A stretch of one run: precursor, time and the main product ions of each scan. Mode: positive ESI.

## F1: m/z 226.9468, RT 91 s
95.046  17
97.915  10
108.986  25
152.107  12
155.103  9
158.963  100
158.989  12
159.964  19
160.970  20
182.111  30
182.179  9
187.143  19
212.115  10
223.108  14

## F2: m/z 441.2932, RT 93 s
101.068  3
128.107  3
158.964  6
170.130  3
171.003  6
175.035  6
226.952  4
236.033  45
304.024  7
307.069  4
315.156  10
367.241  3
385.255  4
441.298  100

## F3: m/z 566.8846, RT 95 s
156.003  21
158.964  51
159.969  4
175.033  5
177.986  10
223.989  11
226.951  100
236.034  6
245.972  8
291.978  19
294.941  8
313.961  7
362.927  6
381.950  4

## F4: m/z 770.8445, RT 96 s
158.966  19
175.034  9
204.062  9
226.952  100
236.032  14
291.979  20
293.976  9
311.008  10
313.958  10
362.928  34
375.066  8
381.944  14
430.915  31
495.937  19

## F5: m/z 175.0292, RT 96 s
101.002  100
105.038  10
115.051  13
117.055  15
117.067  10
123.090  12
128.143  32
130.065  19
131.072  11
133.063  19
157.076  16
158.086  45
159.088  17
173.107  38

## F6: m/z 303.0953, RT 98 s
110.070  12
119.032  21
120.080  16
128.106  51
129.101  26
130.085  46
133.033  9
136.060  100
137.064  42
147.112  32
156.106  11
175.033  26
216.118  12
236.032  25

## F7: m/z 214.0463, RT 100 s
98.059  100
102.929  44
114.091  41
120.081  62
128.106  40
136.098  28
143.957  25
147.090  37
149.105  31
153.067  54
154.070  26
164.069  34
170.151  28
183.149  44

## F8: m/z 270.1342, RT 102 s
107.059  13
135.091  30
136.094  5
163.087  100
164.090  12
211.089  4

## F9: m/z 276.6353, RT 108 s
120.079  11
158.979  4
160.079  15
162.098  5
192.093  29
197.128  6
203.086  17
205.101  20
206.152  8
219.080  4
220.088  100
235.111  20
263.106  5
275.111  5

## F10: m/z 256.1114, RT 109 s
95.059  30
102.928  45
124.089  33
126.102  37
130.937  29
134.027  34
134.953  23
135.090  30
149.070  26
149.105  28
182.080  28
193.133  42
252.179  26
256.115  100

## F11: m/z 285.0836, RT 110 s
104.052  11
129.102  15
160.079  23
189.125  13
192.094  15
203.084  11
205.101  21
211.121  20
214.051  51
220.088  100
221.091  41
234.125  14
235.112  18
277.142  14

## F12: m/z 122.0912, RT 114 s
97.749  38
120.079  79
122.093  100

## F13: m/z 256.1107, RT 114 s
97.074  48
102.929  92
104.925  33
106.064  32
107.059  34
112.039  33
120.079  40
124.039  51
126.101  42
134.955  78
143.956  100
146.062  41
150.056  40
186.112  34

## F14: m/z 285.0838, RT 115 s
108.080  9
115.052  17
129.102  24
131.048  9
160.079  17
190.077  10
191.085  44
192.093  100
193.097  27
202.077  21
203.085  28
205.099  16
220.089  88
221.091  17

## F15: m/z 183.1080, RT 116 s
97.967  27
100.930  11
103.052  47
106.063  10
108.066  10
117.069  9
120.081  39
122.095  100
123.096  8
124.039  8
125.042  9
128.937  12
131.049  15
147.092  11

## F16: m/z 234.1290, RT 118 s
98.022  99
99.079  42
100.110  41
108.080  15
109.064  93
110.064  16
110.095  24
120.079  19
124.088  18
138.091  100
151.039  16
180.108  17
198.112  25
203.082  15

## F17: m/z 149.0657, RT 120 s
101.013  9
103.053  100
104.051  20
104.982  10
105.069  38
106.052  19
106.064  25
131.058  12
132.045  28
132.064  11
134.918  17
135.029  20
137.042  20
137.066  10

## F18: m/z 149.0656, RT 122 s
96.959  21
99.010  16
102.045  22
103.053  100
104.049  38
105.068  52
106.052  17
106.063  23
107.073  16
121.080  24
132.042  36
134.046  56
135.030  16
147.122  16

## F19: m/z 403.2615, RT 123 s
99.090  62
100.074  27
128.106  64
142.097  21
153.102  21
156.101  49
170.129  29
195.124  17
325.224  32
367.245  57
368.248  12
385.256  100
386.259  21
403.266  16

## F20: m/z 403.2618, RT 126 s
98.083  12
99.090  68
100.074  26
128.106  64
142.097  19
153.101  20
156.101  47
170.129  26
195.124  19
325.223  28
367.246  54
385.256  100
386.260  17
403.267  15

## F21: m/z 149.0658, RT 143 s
95.049  29
103.055  41
104.047  35
105.043  55
106.052  84
107.072  16
117.057  16
121.075  52
132.044  47
133.048  24
134.047  100
135.029  21
135.051  14
149.068  16

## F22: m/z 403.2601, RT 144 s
99.090  55
100.075  21
128.106  45
142.097  16
153.102  15
156.101  41
170.129  25
195.124  13
227.139  10
325.224  25
367.245  49
368.247  9
385.256  100
386.259  16

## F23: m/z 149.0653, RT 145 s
102.042  8
103.053  49
104.048  30
104.061  8
105.043  23
106.052  26
107.072  10
116.095  10
120.065  7
132.043  46
133.051  7
134.047  100
135.029  7
135.055  11

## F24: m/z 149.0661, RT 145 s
103.053  91
104.048  39
105.044  84
106.026  12
106.051  53
106.063  25
107.071  33
108.074  11
115.055  16
132.045  95
134.046  100
135.051  23
147.055  16
149.070  24

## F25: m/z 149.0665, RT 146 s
102.965  7
103.053  18
104.049  14
105.043  27
106.052  23
106.063  22
107.071  13
130.040  6
132.044  26
134.046  100
134.085  7
135.034  7
141.070  6
147.054  9

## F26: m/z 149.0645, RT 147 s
96.997  8
103.053  64
104.049  43
105.044  50
106.052  41
107.071  20
118.065  11
122.083  8
125.105  9
131.050  10
132.044  68
134.047  100
135.030  8
147.056  12

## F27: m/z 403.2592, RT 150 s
98.083  10
99.090  59
100.074  24
128.106  54
142.097  19
153.102  17
156.101  44
170.129  25
195.124  15
227.139  10
325.223  30
367.245  56
385.256  100
386.259  18

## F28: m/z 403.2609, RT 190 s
98.083  12
99.091  63
100.074  25
128.106  58
142.097  16
153.101  19
156.102  41
170.129  31
195.124  17
325.224  28
367.245  64
385.256  100
386.258  18
403.266  12

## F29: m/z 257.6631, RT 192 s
95.060  17
99.090  34
104.053  42
111.091  100
120.078  18
123.090  46
124.086  23
128.107  43
134.956  40
137.105  28
149.071  19
153.114  28
165.102  35
185.110  20

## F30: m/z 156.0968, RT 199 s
95.084  21
100.945  23
115.053  100
116.065  20
116.973  42
117.057  46
120.986  16
123.037  18
128.062  35
130.062  22
132.081  25
133.015  21
143.072  100
144.076  28

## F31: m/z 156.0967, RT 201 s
100.006  16
100.942  37
104.966  23
115.053  45
116.061  20
116.976  58
123.026  23
127.992  17
128.062  18
129.068  26
130.063  26
136.051  19
143.071  100
144.079  37

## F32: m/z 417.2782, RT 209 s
99.090  88
128.106  87
156.101  76
170.129  30
182.117  27
206.118  65
207.102  57
224.127  54
242.139  23
325.224  32
367.246  67
385.256  100
399.272  83
417.282  33

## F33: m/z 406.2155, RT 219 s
99.090  27
128.106  30
156.102  39
170.130  12
227.139  12
325.223  19
349.677  22
367.245  45
368.248  16
371.217  13
385.256  100
386.259  24
403.266  42
404.269  14

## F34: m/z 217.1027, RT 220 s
99.043  14
101.059  28
111.043  100
112.047  9
113.059  20
127.074  13
129.054  4
137.060  5
155.070  72
156.074  6
173.081  26
191.085  5
217.105  5

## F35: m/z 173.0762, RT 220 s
98.975  10
99.043  18
100.989  9
101.058  100
106.051  9
107.072  12
110.058  11
111.044  52
113.060  16
117.059  11
127.074  14
128.061  39
132.051  8
155.068  33

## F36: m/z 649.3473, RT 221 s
101.070  12
133.061  15
199.143  21
227.139  63
228.142  9
298.176  20
403.266  11
525.275  10
618.845  21
619.343  21
632.328  13
640.839  100
641.339  60
641.840  25

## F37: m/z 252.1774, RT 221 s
101.059  29
107.048  10
111.043  44
120.080  8
121.075  11
122.082  12
149.071  12
150.078  11
151.086  33
155.069  18
173.081  34
177.103  8
193.133  100
194.137  13

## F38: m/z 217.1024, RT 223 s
99.043  15
101.059  32
111.043  100
112.047  6
113.059  20
127.074  13
129.053  5
137.059  4
155.070  74
156.072  6
171.092  3
173.081  26
191.087  3
217.106  5

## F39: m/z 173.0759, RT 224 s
97.995  7
99.043  22
100.990  13
101.059  95
107.072  10
111.043  100
113.059  28
115.054  12
117.070  8
127.055  9
127.074  7
128.062  23
146.057  8
155.070  50

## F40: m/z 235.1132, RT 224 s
99.043  5
101.059  76
102.062  4
111.043  100
112.047  8
113.059  7
127.075  10
129.054  7
155.070  48
156.073  5
173.081  49
174.085  4
217.106  4

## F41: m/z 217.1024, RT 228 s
99.043  14
101.058  32
111.043  100
112.047  5
113.059  22
127.075  13
137.060  5
155.070  66
156.071  4
167.060  4
173.081  26
174.085  4
191.085  3

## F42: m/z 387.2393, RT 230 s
99.090  30
128.106  10
141.112  6
156.101  12
170.129  14
179.154  11
223.145  20
286.206  14
325.223  29
326.227  5
367.245  100
368.248  27
385.256  44
387.243  44

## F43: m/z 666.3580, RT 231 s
133.061  6
199.144  6
227.139  18
298.176  13
429.270  14
591.822  4
635.855  16
636.354  11
649.336  7
657.849  100
658.350  65
658.852  29
659.354  8
666.363  26

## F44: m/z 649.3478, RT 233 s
133.060  5
199.144  4
227.139  18
298.176  9
574.813  4
618.844  15
619.344  12
619.844  5
632.327  6
640.839  100
641.339  72
641.839  31
642.339  8
649.352  31

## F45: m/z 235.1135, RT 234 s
101.058  76
102.061  5
111.043  100
112.048  5
113.059  7
127.075  4
129.054  10
134.095  5
155.070  42
156.073  5
173.081  49
174.085  5
175.122  4
217.107  4

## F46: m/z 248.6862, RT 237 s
101.059  13
107.048  12
111.043  15
111.090  9
120.079  10
128.106  100
132.101  43
135.092  6
156.102  8
163.087  9
164.093  8
174.113  8
189.139  6
193.133  51

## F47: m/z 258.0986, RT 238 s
104.049  8
110.071  12
112.085  14
114.037  9
114.065  7
114.091  100
120.080  17
128.106  12
130.064  16
132.044  12
134.955  13
142.087  11
160.042  7
188.174  10

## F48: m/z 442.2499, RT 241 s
99.091  11
162.022  15
202.067  11
224.074  17
265.064  22
305.096  63
306.101  10
323.106  37
377.198  10
385.712  100
386.213  32
421.256  10
427.248  11
442.254  60

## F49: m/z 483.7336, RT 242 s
136.075  41
183.149  38
195.113  15
211.145  25
233.128  18
245.112  11
261.125  47
297.138  14
374.209  15
376.187  12
402.206  13
480.293  68
481.293  15
483.739  100

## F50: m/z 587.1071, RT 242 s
104.051  40
120.080  35
147.077  34
157.065  31
183.149  40
185.092  36
211.145  51
213.086  35
241.154  49
261.123  31
341.217  32
344.181  100
428.075  39
576.810  44

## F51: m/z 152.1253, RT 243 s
96.043  5
102.044  4
103.053  21
104.051  4
105.045  4
106.064  12
109.051  7
120.044  100
121.048  6
133.050  5
134.060  8
137.047  40
138.047  4
139.052  4

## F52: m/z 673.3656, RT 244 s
227.139  9
241.155  15
298.177  5
312.191  8
642.862  19
643.362  11
643.866  4
656.343  5
656.850  5
664.857  100
665.358  74
665.860  28
666.364  11
673.370  33

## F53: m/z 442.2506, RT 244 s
133.060  11
162.022  13
183.150  10
202.069  12
224.074  15
265.064  11
305.096  49
323.105  37
377.199  11
385.712  100
386.213  29
421.256  15
439.267  13
442.254  61

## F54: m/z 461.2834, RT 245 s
99.090  16
104.051  40
107.048  15
128.106  41
148.075  13
156.101  43
177.102  100
178.105  11
227.138  13
248.140  12
403.234  30
427.249  16
445.259  39
461.287  29

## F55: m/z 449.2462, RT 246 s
133.060  36
197.129  21
201.123  50
227.139  24
241.154  36
333.221  100
333.722  29
396.883  26
401.219  46
437.905  29
443.910  35
445.257  45
447.277  61
449.244  34

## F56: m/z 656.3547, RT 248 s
133.061  6
227.140  8
241.155  13
312.192  5
581.822  5
625.853  18
626.354  12
626.855  5
639.335  6
647.847  100
648.347  71
648.849  26
649.350  8
656.361  27

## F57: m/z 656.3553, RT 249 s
133.060  6
227.139  7
241.155  10
312.191  5
581.821  4
625.852  18
626.352  12
626.852  4
639.337  6
647.847  100
648.347  77
648.848  28
649.350  9
656.360  33

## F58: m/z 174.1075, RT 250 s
105.068  9
115.053  35
117.067  5
127.055  4
128.061  47
128.106  26
129.069  36
130.066  8
132.101  100
133.067  5
133.105  8
142.051  12
155.059  14
157.078  5

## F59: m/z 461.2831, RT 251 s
99.090  47
100.075  17
104.052  96
128.106  39
142.097  15
156.101  25
177.102  39
230.132  15
385.227  18
403.233  11
427.248  41
445.259  100
446.261  16
461.286  10

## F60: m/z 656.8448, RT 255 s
133.061  9
227.139  7
241.154  19
312.191  11
582.314  6
626.346  25
626.845  14
627.347  5
647.847  10
648.340  100
648.841  64
649.342  21
649.844  7
656.853  39

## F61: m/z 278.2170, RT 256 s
114.091  60
128.106  12
134.026  37
142.086  33
142.122  23
185.165  12
192.093  32
203.086  12
205.100  19
213.162  19
220.088  100
221.093  15
230.197  28
235.111  16

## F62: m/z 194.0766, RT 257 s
98.059  13
103.053  27
106.064  41
107.048  95
108.052  6
120.080  100
121.085  7
124.111  6
134.936  6
134.979  6
148.076  17
153.066  6
154.073  15
169.133  7

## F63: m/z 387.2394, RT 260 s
126.102  3
175.087  10
204.066  5
221.092  5
230.165  5
239.187  2
256.213  2
286.206  34
286.708  11
287.209  2
357.718  2
370.217  2
378.729  2
387.243  100

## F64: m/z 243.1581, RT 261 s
98.058  18
112.086  27
115.085  16
120.079  27
130.064  100
131.069  15
132.081  19
146.060  32
159.091  37
170.060  46
174.134  19
188.070  54
214.152  16
228.823  21

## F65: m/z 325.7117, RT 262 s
98.059  8
104.052  38
116.069  32
120.080  13
129.102  100
133.031  11
146.063  19
150.058  24
169.133  44
197.129  18
226.155  99
227.157  13
244.166  15
269.174  64

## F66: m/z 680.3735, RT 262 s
101.069  6
241.155  11
255.169  5
312.191  5
372.238  6
463.269  5
649.871  17
650.372  12
663.351  6
671.865  100
672.367  61
672.868  30
673.370  10
680.378  27

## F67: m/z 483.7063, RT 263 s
120.080  12
136.074  12
160.075  7
183.148  7
211.146  9
279.197  8
325.715  8
372.237  100
372.739  47
373.239  10
462.224  7
475.197  42
475.696  17
476.201  7

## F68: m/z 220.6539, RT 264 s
107.048  100
108.053  7
109.075  6
120.080  28
131.049  5
134.060  5
134.094  4
134.955  6
137.107  4
146.059  5
148.075  58
149.082  10
162.091  8
191.086  7

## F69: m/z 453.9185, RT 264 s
104.052  16
133.061  19
211.144  20
316.064  18
344.177  15
372.238  100
372.740  19
407.277  31
433.292  20
448.247  16
451.215  63
451.304  64
452.246  16
452.305  16

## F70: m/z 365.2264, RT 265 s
129.101  10
134.026  76
148.075  5
159.091  7
169.133  7
184.043  6
188.071  11
205.097  6
269.174  9
272.190  40
305.702  5
335.707  5
356.716  6
365.230  100

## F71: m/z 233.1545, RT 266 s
107.047  33
112.086  94
115.085  31
120.080  82
128.106  76
129.102  34
130.063  35
130.099  28
145.097  41
159.090  40
162.124  72
173.042  69
194.166  30
220.144  100

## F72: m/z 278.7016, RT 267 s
120.080  10
126.102  8
128.107  12
131.048  7
177.066  28
188.070  7
191.085  8
192.094  38
203.086  15
204.092  7
205.101  17
220.088  100
221.092  28
235.112  15

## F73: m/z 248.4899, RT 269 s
112.086  33
115.086  32
118.064  12
126.102  55
130.064  100
132.080  24
146.060  33
159.092  67
170.060  38
188.071  97
214.152  31
225.171  22
233.159  78
242.197  23

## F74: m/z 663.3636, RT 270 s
133.060  11
241.156  22
255.171  9
312.191  16
372.240  18
535.276  8
633.353  29
633.856  13
654.855  33
655.347  100
655.849  62
656.350  32
656.849  11
663.368  10

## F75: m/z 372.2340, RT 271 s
112.086  2
126.102  3
159.092  6
188.071  7
205.098  2
223.158  3
225.172  2
256.195  2
270.193  2
279.198  31
279.699  8
342.715  2
363.725  2
372.238  100

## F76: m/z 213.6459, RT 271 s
98.058  26
111.043  14
114.089  24
116.004  8
120.080  27
121.083  11
122.085  12
128.106  7
138.126  24
154.074  11
155.070  10
168.099  7
183.149  36
211.144  100

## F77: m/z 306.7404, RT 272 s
100.111  14
112.086  9
114.090  73
128.107  11
142.085  61
171.149  55
185.164  39
188.176  40
199.145  26
199.161  19
213.160  100
230.079  15
305.112  37
306.745  20

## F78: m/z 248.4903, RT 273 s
112.086  39
115.086  24
130.064  100
132.080  22
142.065  12
146.060  30
157.108  14
159.092  55
170.060  41
188.071  79
214.152  13
225.171  16
233.159  46
242.197  13

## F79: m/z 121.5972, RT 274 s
95.049  14
103.053  100
104.056  20
105.045  12
105.064  7
108.068  14
118.067  6
119.070  32
120.080  18

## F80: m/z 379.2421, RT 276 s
112.086  2
126.102  4
159.092  6
188.071  8
205.097  3
230.165  4
239.187  2
256.213  2
284.208  2
286.206  31
286.707  9
349.722  2
370.733  2
379.246  100

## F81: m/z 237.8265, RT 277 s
112.086  28
115.086  15
126.102  18
130.065  33
132.080  40
144.079  11
146.060  20
157.108  23
158.084  16
159.092  100
170.060  11
188.071  36
188.151  11
225.171  11

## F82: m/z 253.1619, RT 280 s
112.086  37
115.086  30
126.102  43
130.064  91
132.080  22
146.059  34
159.092  66
170.060  36
188.070  100
188.151  41
221.160  27
237.831  56
238.165  23
239.187  14

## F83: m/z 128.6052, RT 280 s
95.050  4
97.075  10
99.093  13
102.045  16
103.053  100
104.057  18
105.043  50
105.067  10
109.074  9
112.954  7
117.057  20

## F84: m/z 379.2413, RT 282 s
112.086  2
126.102  3
159.092  5
188.071  7
205.097  3
230.165  3
239.187  2
256.213  2
284.208  2
286.206  29
286.707  9
349.722  2
370.732  2
379.246  100

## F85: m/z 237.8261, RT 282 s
103.053  19
112.085  42
115.086  35
120.080  100
126.102  47
130.064  21
157.109  26
158.084  17
159.091  65
166.087  18
188.071  35
188.151  41
221.160  27
225.170  23

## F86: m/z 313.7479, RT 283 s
114.090  100
115.094  7
142.086  91
143.089  7
150.129  6
171.149  6
185.165  19
188.176  25
196.133  8
213.160  42
214.163  5
220.168  6
301.260  9
313.752  9

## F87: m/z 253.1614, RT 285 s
112.086  34
115.086  27
126.102  40
130.064  84
132.080  21
146.059  31
159.092  65
170.060  35
188.070  100
188.151  37
221.160  32
237.831  70
238.165  31
239.187  13

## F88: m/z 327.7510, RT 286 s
104.052  15
114.091  93
118.067  19
131.049  20
142.086  100
171.149  24
185.165  55
188.175  12
199.145  12
213.160  62
220.148  18
230.198  13
312.231  10
326.244  31

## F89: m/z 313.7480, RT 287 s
114.090  93
115.094  6
142.086  100
143.089  8
150.129  6
171.149  6
185.165  21
188.176  31
196.133  9
213.160  51
214.163  6
220.168  9
301.260  12
313.752  14

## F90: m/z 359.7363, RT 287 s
112.086  3
120.080  8
126.102  5
166.086  4
230.165  4
239.186  2
253.166  2
256.214  4
284.207  3
286.206  35
286.707  9
287.207  2
351.225  2
359.740  100

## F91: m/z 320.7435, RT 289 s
114.091  100
120.079  15
128.070  25
128.106  10
131.049  11
142.086  83
157.133  37
185.129  76
188.070  12
196.059  11
230.196  12
245.130  14
298.213  48
299.217  17

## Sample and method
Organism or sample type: Photorhabdus or Xenorhabdus
Mass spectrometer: impact
Study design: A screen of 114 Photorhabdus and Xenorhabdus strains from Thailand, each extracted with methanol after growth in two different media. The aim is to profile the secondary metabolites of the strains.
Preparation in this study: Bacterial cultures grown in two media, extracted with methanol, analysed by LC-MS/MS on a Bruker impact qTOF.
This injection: material: bacterial culture extract; extract: methanol; method: Bruker impact qTOF LC-MS/MS
Study: PhotoXeno Thai screen
Accession: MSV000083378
